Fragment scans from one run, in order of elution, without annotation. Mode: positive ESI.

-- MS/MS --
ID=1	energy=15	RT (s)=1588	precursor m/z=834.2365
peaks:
* 73.047:13
* 147.067:29
* 149.047:8
* 221.085:44
* 222.085:18
* 265.021:11
* 266.999:36
* 267.999:18
* 268.995:6
* 281.052:53
* 282.051:24
* 283.050:31
* 318.744:6
* 327.965:7
* 341.016:11
* 341.027:7
* 342.019:16
* 343.013:11
* 355.070:100
* 356.068:32
* 356.077:15
* 357.070:47
* 358.066:13
* 415.034:8
* 415.042:10
* 417.034:8
* 505.099:7
* 834.230:30

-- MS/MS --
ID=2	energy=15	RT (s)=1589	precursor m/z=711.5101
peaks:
* 50.997:39
* 82.964:39
* 128.872:44
* 135.082:52
* 163.072:60
* 191.110:37
* 268.883:46
* 274.338:49
* 346.266:35
* 410.481:36
* 417.728:38
* 457.367:38
* 465.317:46
* 474.161:39
* 503.030:40
* 519.104:41
* 531.313:37
* 547.395:44
* 575.433:49
* 579.958:35
* 587.108:80
* 591.475:36
* 592.239:60
* 605.260:36
* 628.288:37
* 690.578:49
* 706.986:36
* 711.504:100

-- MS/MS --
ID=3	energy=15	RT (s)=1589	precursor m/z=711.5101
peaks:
* 205.123:9
* 313.898:7
* 329.736:8
* 338.893:8
* 342.384:12
* 369.110:13
* 382.090:12
* 385.869:11
* 388.730:12
* 399.000:7
* 455.854:10
* 457.366:12
* 495.109:10
* 509.373:7
* 518.424:8
* 560.041:16
* 570.536:10
* 588.242:13
* 596.530:8
* 608.793:8
* 630.583:14
* 638.669:13
* 639.271:9
* 676.801:13
* 678.412:10
* 693.062:12
* 703.671:13
* 711.507:100

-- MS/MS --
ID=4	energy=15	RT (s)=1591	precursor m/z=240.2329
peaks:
* 56.890:51
* 57.980:31
* 59.069:35
* 64.076:58
* 65.985:53
* 78.060:32
* 121.923:46
* 122.098:62
* 123.111:29
* 125.969:46
* 133.929:40
* 134.027:31
* 135.863:32
* 138.124:66
* 149.098:39
* 151.998:46
* 160.938:41
* 162.855:60
* 165.956:53
* 171.017:29
* 175.936:39
* 188.146:62
* 209.182:35
* 211.939:54
* 218.201:33
* 228.173:40
* 237.109:33
* 240.232:100

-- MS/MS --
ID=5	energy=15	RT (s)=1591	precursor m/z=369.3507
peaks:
* 105.067:13
* 109.101:33
* 135.119:40
* 136.078:13
* 137.059:24
* 147.118:38
* 149.128:13
* 154.109:27
* 161.132:11
* 163.147:27
* 177.100:23
* 186.914:12
* 215.181:21
* 244.212:11
* 250.968:21
* 267.000:23
* 268.198:13
* 268.262:100
* 268.271:29
* 272.182:22
* 273.102:15
* 282.176:22
* 287.032:29
* 308.086:13
* 310.193:12
* 356.264:23
* 365.207:22
* 369.349:22

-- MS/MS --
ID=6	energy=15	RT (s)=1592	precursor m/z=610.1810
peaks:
* 73.047:25
* 147.065:46
* 207.030:26
* 221.084:69
* 222.083:36
* 222.090:14
* 223.141:15
* 225.039:14
* 266.998:76
* 267.999:31
* 281.054:72
* 282.050:17
* 283.043:32
* 286.014:15
* 316.183:14
* 352.676:14
* 355.067:100
* 355.077:21
* 356.072:52
* 357.063:22
* 357.072:16
* 400.986:49
* 401.984:28
* 416.030:15
* 454.964:20
* 492.113:25
* 504.954:21
* 610.180:13

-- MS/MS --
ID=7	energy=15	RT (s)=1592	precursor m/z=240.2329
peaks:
* 81.070:35
* 107.076:80
* 109.102:29
* 121.013:64
* 121.101:43
* 190.020:62
* 194.853:32
* 240.230:100
* 240.235:94

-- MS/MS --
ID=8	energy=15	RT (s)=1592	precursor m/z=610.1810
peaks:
* 73.048:11
* 147.067:21
* 147.120:11
* 148.073:9
* 221.081:13
* 222.081:10
* 223.085:13
* 250.970:10
* 265.022:9
* 267.000:98
* 268.006:16
* 271.004:12
* 281.044:23
* 281.054:13
* 282.048:9
* 282.055:11
* 283.264:23
* 284.041:15
* 326.965:26
* 328.035:8
* 355.068:100
* 355.080:14
* 356.071:56
* 357.068:19
* 400.976:25
* 400.987:18
* 401.977:20
* 403.989:9

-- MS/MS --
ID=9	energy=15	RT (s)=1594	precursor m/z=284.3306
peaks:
* 108.888:4
* 122.007:2
* 135.960:2
* 140.917:2
* 144.978:2
* 154.084:2
* 162.106:2
* 175.095:2
* 175.107:2
* 180.080:2
* 184.137:2
* 184.170:4
* 185.136:3
* 199.083:2
* 202.081:2
* 214.125:3
* 225.997:2
* 227.161:2
* 230.057:2
* 236.139:5
* 241.070:2
* 243.094:2
* 267.164:4
* 268.120:7
* 274.301:2
* 284.329:100

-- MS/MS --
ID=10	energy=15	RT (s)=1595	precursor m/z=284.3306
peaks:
* 64.040:3
* 79.054:3
* 84.959:2
* 121.099:3
* 138.032:5
* 158.071:2
* 161.135:2
* 168.027:3
* 171.100:2
* 177.070:1
* 178.916:1
* 180.964:2
* 181.086:2
* 184.168:4
* 185.100:2
* 193.014:3
* 227.043:1
* 234.219:1
* 240.240:2
* 242.072:2
* 254.078:2
* 262.891:4
* 268.973:2
* 271.191:2
* 284.333:100

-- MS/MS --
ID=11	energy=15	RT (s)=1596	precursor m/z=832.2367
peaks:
* 73.048:9
* 147.067:20
* 207.033:14
* 208.031:7
* 221.086:37
* 222.088:7
* 267.000:32
* 281.050:53
* 282.052:13
* 283.050:7
* 326.965:10
* 341.016:17
* 341.026:7
* 342.019:6
* 343.012:6
* 355.069:100
* 356.069:35
* 357.062:12
* 357.068:22
* 358.060:5
* 400.984:14
* 415.035:14
* 429.086:9
* 430.088:4
* 503.102:5
* 505.732:5
* 688.662:4
* 832.234:23

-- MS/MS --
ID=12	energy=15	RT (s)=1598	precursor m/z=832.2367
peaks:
* 73.048:9
* 147.062:7
* 147.068:13
* 149.046:9
* 207.033:21
* 221.084:57
* 222.084:5
* 267.000:25
* 267.996:5
* 281.051:64
* 282.051:20
* 283.050:6
* 283.056:6
* 326.967:7
* 328.960:5
* 341.014:10
* 341.022:16
* 342.017:10
* 355.069:100
* 356.070:33
* 357.064:9
* 357.071:10
* 400.985:14
* 415.036:9
* 417.033:6
* 429.086:11
* 430.093:6
* 832.243:24

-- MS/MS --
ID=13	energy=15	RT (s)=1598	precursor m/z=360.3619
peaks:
* 84.963:33
* 91.055:22
* 133.931:42
* 145.086:19
* 145.104:34
* 171.118:44
* 197.086:39
* 234.100:89
* 248.137:18
* 266.119:28
* 268.298:100
* 268.762:25
* 277.235:59
* 294.041:78
* 327.969:38
* 331.032:32
* 345.285:24

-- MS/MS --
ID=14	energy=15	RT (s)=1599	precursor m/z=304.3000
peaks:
* 82.065:38
* 86.963:24
* 91.052:22
* 91.056:100
* 106.036:32
* 120.046:24
* 128.064:22
* 131.060:55
* 131.088:37
* 159.046:30
* 175.148:40
* 179.005:36
* 183.963:21
* 213.243:38
* 224.939:32
* 229.196:21
* 239.823:29
* 241.240:21
* 268.243:48
* 286.169:22
* 286.278:22
* 304.297:40
* 304.304:23

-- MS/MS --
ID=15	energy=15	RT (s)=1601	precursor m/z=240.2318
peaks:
* 55.940:89
* 68.097:75
* 74.000:45
* 79.055:48
* 83.963:91
* 94.909:48
* 116.036:52
* 124.834:62
* 128.848:46
* 137.019:38
* 141.070:100
* 145.087:55
* 154.017:41
* 154.076:36
* 156.059:46
* 156.859:36
* 160.119:70
* 161.816:55
* 172.039:43
* 192.979:38
* 194.029:48
* 196.117:38
* 216.964:91
* 219.881:38
* 220.051:36
* 226.101:36
* 233.035:55
* 240.233:64

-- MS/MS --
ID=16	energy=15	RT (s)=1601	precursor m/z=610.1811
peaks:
* 73.046:16
* 147.067:43
* 149.045:9
* 149.063:11
* 207.034:15
* 221.079:18
* 221.085:61
* 259.773:10
* 266.998:47
* 267.993:17
* 268.005:13
* 281.052:25
* 282.044:14
* 282.051:9
* 283.045:14
* 335.005:8
* 355.069:100
* 356.061:10
* 356.070:25
* 356.078:10
* 356.872:9
* 357.065:9
* 358.066:10
* 373.104:9
* 400.987:33
* 401.980:13
* 421.181:9
* 528.397:9

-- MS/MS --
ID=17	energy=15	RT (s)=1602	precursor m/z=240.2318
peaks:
* 57.069:38
* 102.927:78
* 117.068:86
* 117.092:84
* 140.085:49
* 141.071:68
* 155.087:75
* 174.082:100
* 183.173:59
* 193.011:86

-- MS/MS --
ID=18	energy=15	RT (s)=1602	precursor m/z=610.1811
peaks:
* 73.047:14
* 107.085:15
* 147.064:11
* 147.069:19
* 148.062:9
* 149.048:8
* 221.086:54
* 222.086:17
* 223.084:7
* 250.966:16
* 266.998:38
* 267.005:7
* 268.995:15
* 281.048:30
* 285.009:11
* 327.965:9
* 331.155:10
* 342.016:8
* 355.069:100
* 355.729:17
* 356.070:38
* 357.066:20
* 357.076:16
* 384.952:7
* 400.982:27
* 401.978:24
* 415.035:16
* 610.180:8

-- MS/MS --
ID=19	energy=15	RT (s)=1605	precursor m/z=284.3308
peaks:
* 98.985:2
* 106.072:1
* 116.064:2
* 117.071:2
* 133.101:3
* 134.063:2
* 180.080:2
* 189.092:2
* 199.037:3
* 213.031:2
* 214.916:2
* 226.835:3
* 227.111:1
* 241.036:5
* 242.123:3
* 242.999:3
* 270.237:3
* 276.053:5
* 284.332:100

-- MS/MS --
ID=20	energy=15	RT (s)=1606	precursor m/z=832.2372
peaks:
* 73.048:15
* 147.067:13
* 149.044:6
* 207.034:24
* 221.085:42
* 222.085:14
* 266.998:35
* 268.998:8
* 281.051:69
* 282.051:22
* 283.045:8
* 324.988:6
* 326.967:7
* 341.008:5
* 341.018:33
* 342.018:7
* 355.068:100
* 356.070:40
* 357.067:20
* 400.986:8
* 415.029:6
* 415.040:9
* 416.036:9
* 429.083:10
* 430.092:12
* 504.109:5
* 792.897:9
* 832.233:18

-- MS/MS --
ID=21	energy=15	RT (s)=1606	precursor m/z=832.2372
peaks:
* 73.047:8
* 147.066:21
* 149.045:7
* 207.034:7
* 208.032:5
* 221.085:62
* 222.088:15
* 223.082:7
* 267.000:35
* 281.051:84
* 282.051:21
* 283.046:9
* 283.052:9
* 341.017:28
* 342.015:5
* 343.018:5
* 355.070:100
* 356.070:30
* 357.068:11
* 357.076:8
* 358.066:5
* 400.984:12
* 415.036:12
* 416.033:7
* 429.081:6
* 429.093:6
* 430.090:9
* 832.236:23

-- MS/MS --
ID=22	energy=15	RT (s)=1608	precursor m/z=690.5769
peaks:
* 96.091:20
* 107.087:36
* 109.103:52
* 135.115:23
* 145.101:31
* 151.075:41
* 153.092:19
* 163.147:36
* 177.092:22
* 178.092:24
* 189.094:26
* 191.106:100
* 192.113:22
* 203.103:25
* 205.123:70
* 205.197:29
* 219.139:28
* 244.212:21
* 315.810:25
* 324.822:23
* 361.186:20
* 409.311:24
* 494.180:36
* 558.277:25
* 627.884:19
* 661.874:21
* 674.551:39
* 678.648:25

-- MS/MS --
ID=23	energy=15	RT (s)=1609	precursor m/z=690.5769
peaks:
* 83.087:20
* 93.069:33
* 95.086:55
* 121.099:34
* 121.104:17
* 133.086:15
* 149.130:15
* 151.075:38
* 163.112:18
* 163.148:16
* 173.095:22
* 177.093:57
* 189.126:16
* 191.105:100
* 191.110:35
* 191.177:16
* 205.124:27
* 205.194:20
* 219.140:27
* 219.217:15
* 261.220:18
* 414.308:17
* 481.362:20
* 531.262:18
* 551.429:15
* 673.565:17
* 675.632:18
* 684.605:17

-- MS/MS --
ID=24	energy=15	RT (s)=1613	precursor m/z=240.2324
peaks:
* 128.063:74
* 137.006:67
* 154.948:70
* 173.063:60
* 174.132:42
* 192.998:40
* 199.108:42
* 210.864:100
* 211.058:33
* 222.048:39
* 240.229:63

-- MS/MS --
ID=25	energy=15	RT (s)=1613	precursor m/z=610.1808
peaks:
* 73.048:24
* 147.068:31
* 221.086:100
* 225.045:17
* 264.270:14
* 265.015:20
* 266.998:58
* 267.998:30
* 269.000:15
* 270.006:13
* 281.052:57
* 282.053:24
* 283.045:16
* 326.967:19
* 337.304:12
* 355.065:35
* 355.072:70
* 356.073:41
* 357.066:35
* 358.079:9
* 392.823:15
* 400.978:39
* 401.988:14
* 402.979:10
* 415.034:20
* 415.883:9
* 443.878:12
* 472.129:12

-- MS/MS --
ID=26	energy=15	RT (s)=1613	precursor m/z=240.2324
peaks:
* 91.056:12
* 95.087:18
* 138.037:16
* 141.073:11
* 162.102:19
* 181.090:13
* 183.120:11
* 206.110:11
* 215.181:14
* 225.068:12
* 225.078:21
* 240.234:100

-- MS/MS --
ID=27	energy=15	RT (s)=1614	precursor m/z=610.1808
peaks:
* 73.048:6
* 147.062:6
* 147.066:9
* 149.050:10
* 171.100:7
* 221.082:9
* 222.088:11
* 250.967:9
* 267.001:67
* 267.996:17
* 268.006:11
* 268.977:14
* 281.050:37
* 281.063:9
* 282.045:14
* 283.042:8
* 283.049:15
* 285.009:7
* 326.964:15
* 355.071:100
* 356.069:41
* 399.004:6
* 399.337:9
* 400.986:19
* 401.988:13
* 415.038:7
* 499.247:7
* 589.817:6

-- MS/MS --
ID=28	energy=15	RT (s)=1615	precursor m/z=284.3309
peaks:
* 109.062:1
* 112.973:2
* 129.072:3
* 143.079:3
* 151.115:2
* 152.064:2
* 160.872:3
* 161.131:2
* 164.961:1
* 164.981:1
* 173.059:1
* 176.886:2
* 181.104:3
* 192.994:2
* 196.976:1
* 222.939:2
* 225.073:4
* 227.071:4
* 227.790:3
* 230.103:1
* 240.236:3
* 241.033:1
* 242.138:1
* 250.949:2
* 267.206:1
* 268.098:1
* 282.177:1
* 284.331:100

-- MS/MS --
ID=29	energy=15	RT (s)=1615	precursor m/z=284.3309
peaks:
* 86.992:3
* 96.922:3
* 123.080:3
* 131.061:4
* 133.103:3
* 164.989:4
* 169.103:2
* 169.193:4
* 171.091:2
* 185.172:2
* 187.053:2
* 187.075:5
* 191.040:2
* 194.044:2
* 197.105:2
* 204.107:2
* 210.012:2
* 223.075:2
* 231.115:3
* 240.229:3
* 241.036:5
* 254.018:2
* 265.192:2
* 268.111:3
* 270.154:2
* 271.003:7
* 281.783:3
* 284.331:100

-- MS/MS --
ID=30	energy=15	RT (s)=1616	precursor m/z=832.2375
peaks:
* 73.047:12
* 147.066:24
* 149.043:9
* 207.033:38
* 221.084:63
* 222.084:10
* 223.082:13
* 266.999:32
* 268.002:7
* 281.048:58
* 281.056:46
* 282.049:17
* 282.057:13
* 283.050:9
* 341.018:27
* 343.021:7
* 355.063:35
* 355.072:100
* 356.069:57
* 357.066:18
* 357.075:9
* 400.987:25
* 415.035:18
* 429.087:8
* 730.912:15
* 741.932:7
* 773.282:10
* 832.239:35

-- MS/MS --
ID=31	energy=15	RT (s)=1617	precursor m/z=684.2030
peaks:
* 73.044:13
* 73.048:18
* 147.067:57
* 207.031:25
* 208.033:11
* 221.083:65
* 222.086:16
* 267.000:68
* 267.994:12
* 268.003:11
* 281.049:38
* 282.048:11
* 283.046:17
* 317.209:21
* 341.016:100
* 341.023:39
* 342.017:27
* 343.009:32
* 343.019:26
* 355.069:57
* 356.062:11
* 356.078:19
* 357.065:24
* 400.984:26
* 429.087:67
* 431.080:15
* 573.487:13
* 684.204:11

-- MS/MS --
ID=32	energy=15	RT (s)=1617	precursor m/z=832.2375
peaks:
* 73.048:9
* 147.067:15
* 149.045:7
* 207.033:30
* 221.084:59
* 222.085:12
* 266.992:10
* 267.001:16
* 267.999:7
* 281.051:85
* 282.048:17
* 326.965:13
* 341.018:30
* 342.022:13
* 355.069:100
* 356.069:33
* 357.060:6
* 357.068:12
* 357.083:7
* 400.983:14
* 415.030:12
* 416.040:9
* 417.035:6
* 429.088:14
* 430.086:6
* 503.105:6
* 505.106:5
* 832.237:17

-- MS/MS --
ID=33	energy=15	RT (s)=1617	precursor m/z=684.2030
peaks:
* 73.047:20
* 147.065:45
* 206.807:18
* 207.032:50
* 221.084:89
* 223.079:16
* 267.001:55
* 281.048:30
* 281.057:31
* 317.209:56
* 326.963:14
* 341.012:53
* 341.019:100
* 342.013:47
* 342.025:16
* 343.016:40
* 355.062:30
* 355.074:55
* 356.070:28
* 384.323:16
* 429.078:26
* 429.084:49
* 429.094:27
* 430.078:17
* 430.085:19
* 431.082:17
* 505.529:21
* 684.203:42

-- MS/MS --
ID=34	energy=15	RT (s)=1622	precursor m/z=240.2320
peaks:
* 58.970:23
* 66.090:22
* 70.947:21
* 83.100:26
* 88.908:36
* 89.046:27
* 94.962:19
* 95.110:53
* 111.899:46
* 113.018:51
* 120.984:23
* 125.045:27
* 135.080:31
* 138.048:19
* 139.861:24
* 153.071:18
* 154.996:24
* 166.093:58
* 171.116:22
* 173.979:20
* 178.134:46
* 181.119:24
* 196.857:22
* 207.852:45
* 214.067:21
* 218.136:21
* 224.787:26
* 240.232:100

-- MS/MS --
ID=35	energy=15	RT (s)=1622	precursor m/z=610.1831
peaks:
* 147.064:21
* 148.063:9
* 149.046:9
* 213.087:10
* 221.085:55
* 264.263:8
* 265.019:13
* 266.996:50
* 267.002:29
* 267.997:15
* 268.985:12
* 281.050:60
* 282.052:13
* 321.142:8
* 326.960:33
* 355.069:100
* 356.071:16
* 357.068:29
* 392.181:9
* 400.982:30
* 401.983:15
* 402.979:8
* 415.041:12
* 428.035:10
* 483.418:9
* 499.247:10
* 589.599:8
* 610.187:8

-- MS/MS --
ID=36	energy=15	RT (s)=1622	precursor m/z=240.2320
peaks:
* 95.909:23
* 113.969:8
* 137.180:100
* 153.072:10
* 190.962:7
* 201.090:8
* 219.764:8
* 228.060:6
* 240.232:28

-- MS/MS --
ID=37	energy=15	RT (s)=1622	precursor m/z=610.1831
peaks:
* 98.905:6
* 147.069:8
* 149.065:5
* 207.033:6
* 221.082:36
* 221.089:19
* 222.092:6
* 246.751:5
* 250.968:10
* 266.999:48
* 268.003:6
* 268.976:7
* 268.998:8
* 281.052:32
* 282.048:6
* 283.052:5
* 284.066:6
* 326.969:10
* 355.070:100
* 355.687:6
* 356.061:10
* 356.072:12
* 357.066:21
* 358.060:6
* 400.976:15
* 400.987:19
* 402.988:8
* 415.037:18

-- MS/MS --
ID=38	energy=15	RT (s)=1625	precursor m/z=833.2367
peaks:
* 73.048:12
* 147.065:12
* 147.069:7
* 207.033:20
* 221.084:50
* 222.084:20
* 266.999:24
* 281.051:100
* 282.050:19
* 282.057:11
* 283.049:17
* 324.990:5
* 326.957:5
* 326.970:6
* 327.966:12
* 341.011:12
* 341.020:16
* 355.070:100
* 356.069:20
* 356.077:14
* 357.065:13
* 357.072:15
* 358.067:7
* 415.033:9
* 429.084:9
* 429.093:7
* 503.108:10
* 833.246:13

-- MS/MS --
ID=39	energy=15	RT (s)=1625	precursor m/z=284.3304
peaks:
* 87.063:5
* 99.939:5
* 102.896:7
* 109.074:5
* 111.880:4
* 119.086:5
* 126.046:7
* 153.100:3
* 158.990:3
* 167.088:4
* 170.077:7
* 170.917:6
* 178.961:4
* 184.109:4
* 184.169:4
* 185.129:4
* 190.127:4
* 196.976:4
* 198.076:7
* 219.121:3
* 222.054:4
* 230.121:3
* 241.064:4
* 241.071:3
* 253.073:7
* 268.300:6
* 284.327:100
* 284.334:79

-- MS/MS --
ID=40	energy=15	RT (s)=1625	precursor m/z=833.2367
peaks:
* 73.047:6
* 147.066:14
* 149.046:8
* 207.033:12
* 207.039:6
* 221.083:50
* 222.085:9
* 266.999:28
* 269.000:6
* 281.051:82
* 282.049:25
* 283.048:8
* 324.991:7
* 326.966:12
* 328.964:7
* 341.014:28
* 341.022:11
* 342.014:9
* 342.026:8
* 355.070:100
* 356.070:42
* 356.077:10
* 357.067:25
* 415.034:14
* 416.036:8
* 417.035:6
* 503.107:9
* 833.239:15

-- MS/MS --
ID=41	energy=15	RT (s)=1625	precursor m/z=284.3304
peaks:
* 55.054:3
* 93.070:2
* 95.062:3
* 114.988:2
* 117.070:2
* 140.915:2
* 156.100:3
* 166.980:3
* 178.999:5
* 184.123:3
* 201.034:2
* 211.152:2
* 212.102:7
* 220.920:6
* 229.121:5
* 233.926:2
* 241.065:4
* 244.154:2
* 284.332:100

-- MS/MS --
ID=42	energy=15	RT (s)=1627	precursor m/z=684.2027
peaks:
* 73.048:13
* 147.066:12
* 149.045:3
* 181.985:3
* 207.033:24
* 221.086:26
* 222.088:4
* 266.020:5
* 266.993:8
* 266.998:18
* 281.051:21
* 282.050:4
* 324.988:14
* 341.019:100
* 342.013:9
* 342.020:14
* 343.008:4
* 343.021:11
* 355.069:19
* 355.076:5
* 356.069:8
* 400.987:7
* 429.082:15
* 429.089:31
* 430.087:17
* 431.080:6
* 431.087:6
* 684.208:8

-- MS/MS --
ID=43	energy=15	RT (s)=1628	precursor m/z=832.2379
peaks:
* 73.047:8
* 147.066:19
* 149.047:13
* 207.031:15
* 221.085:43
* 222.084:6
* 222.092:6
* 266.998:34
* 267.999:12
* 281.050:58
* 282.051:24
* 282.057:7
* 326.968:11
* 327.966:9
* 341.020:23
* 342.016:12
* 343.015:8
* 355.067:100
* 356.069:32
* 357.064:14
* 357.074:7
* 400.983:15
* 415.037:8
* 415.046:8
* 416.037:9
* 429.089:10
* 477.877:6
* 832.245:7

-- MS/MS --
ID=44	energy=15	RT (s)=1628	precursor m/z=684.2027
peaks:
* 73.047:15
* 147.066:28
* 148.065:7
* 207.031:53
* 209.031:7
* 221.084:36
* 222.084:17
* 223.083:7
* 266.993:13
* 266.998:35
* 281.051:24
* 282.057:11
* 317.211:7
* 324.986:12
* 325.990:16
* 341.017:100
* 342.018:52
* 343.015:27
* 355.069:42
* 356.068:10
* 357.062:14
* 400.976:8
* 400.985:7
* 429.089:90
* 430.079:8
* 430.088:22
* 431.084:15
* 684.199:27

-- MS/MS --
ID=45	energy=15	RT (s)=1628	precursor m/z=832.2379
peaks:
* 73.047:14
* 147.067:5
* 149.047:6
* 207.031:17
* 207.040:5
* 221.079:9
* 221.085:50
* 222.087:9
* 266.996:19
* 267.002:6
* 268.003:8
* 281.049:77
* 282.046:6
* 282.054:22
* 283.046:12
* 324.992:5
* 326.960:10
* 341.015:13
* 342.021:9
* 355.071:100
* 356.060:7
* 356.072:16
* 357.068:8
* 383.064:7
* 400.984:10
* 415.042:8
* 429.086:12
* 832.236:21

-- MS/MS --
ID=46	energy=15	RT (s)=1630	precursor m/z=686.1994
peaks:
* 73.048:17
* 147.066:38
* 207.033:67
* 209.029:13
* 221.081:26
* 222.081:19
* 222.087:24
* 227.197:14
* 265.111:12
* 267.000:30
* 268.999:21
* 281.050:14
* 282.053:36
* 283.053:14
* 295.099:13
* 341.017:100
* 342.018:92
* 343.010:36
* 343.023:27
* 355.068:33
* 356.072:27
* 357.072:37
* 400.985:13
* 401.983:12
* 429.088:30
* 430.086:18
* 431.087:28
* 686.201:30

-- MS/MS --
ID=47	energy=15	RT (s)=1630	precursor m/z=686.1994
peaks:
* 73.047:17
* 147.065:23
* 207.034:46
* 221.086:44
* 222.087:20
* 223.082:14
* 227.198:11
* 266.998:15
* 268.995:14
* 281.049:30
* 282.051:18
* 317.212:10
* 341.017:100
* 342.018:86
* 343.013:51
* 343.024:10
* 344.016:14
* 345.011:11
* 355.069:38
* 355.075:12
* 356.070:20
* 357.064:32
* 400.988:15
* 430.087:48
* 431.079:23
* 431.092:26
* 432.081:14
* 686.208:36

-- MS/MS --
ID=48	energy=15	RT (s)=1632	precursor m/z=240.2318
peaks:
* 59.896:36
* 66.924:38
* 77.111:39
* 79.935:64
* 86.954:36
* 97.885:65
* 99.064:51
* 102.032:39
* 112.144:32
* 119.048:46
* 123.066:58
* 128.066:39
* 131.157:44
* 139.849:44
* 143.170:76
* 147.883:44
* 162.030:39
* 163.913:72
* 165.110:43
* 183.785:69
* 185.130:39
* 200.195:35
* 201.075:30
* 201.198:29
* 205.800:46
* 205.906:44
* 212.163:66
* 240.235:100

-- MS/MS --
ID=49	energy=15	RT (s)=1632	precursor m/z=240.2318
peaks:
* 75.941:34
* 85.099:27
* 93.070:27
* 122.027:48
* 147.940:23
* 155.005:24
* 167.109:23
* 184.032:34
* 191.041:32
* 209.027:31
* 231.200:53
* 240.235:100

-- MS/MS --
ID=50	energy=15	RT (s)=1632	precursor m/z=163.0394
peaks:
* 105.035:100
* 107.074:20
* 111.041:23
* 116.002:22
* 123.080:40
* 135.046:29
* 136.049:17
* 143.874:60
* 151.121:29

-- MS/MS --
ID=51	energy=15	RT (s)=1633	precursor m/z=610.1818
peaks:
* 122.112:11
* 147.065:21
* 147.068:12
* 149.045:22
* 221.079:28
* 221.086:52
* 250.968:20
* 267.000:71
* 268.003:13
* 281.051:79
* 282.045:11
* 282.053:11
* 283.047:13
* 313.886:12
* 326.968:18
* 355.072:100
* 356.070:40
* 357.061:17
* 357.073:13
* 400.986:30
* 401.985:13
* 402.994:11
* 416.030:12
* 460.991:11
* 504.217:10
* 517.730:17
* 551.689:11
* 601.494:13

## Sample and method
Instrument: Waters SYNAPT G2-S
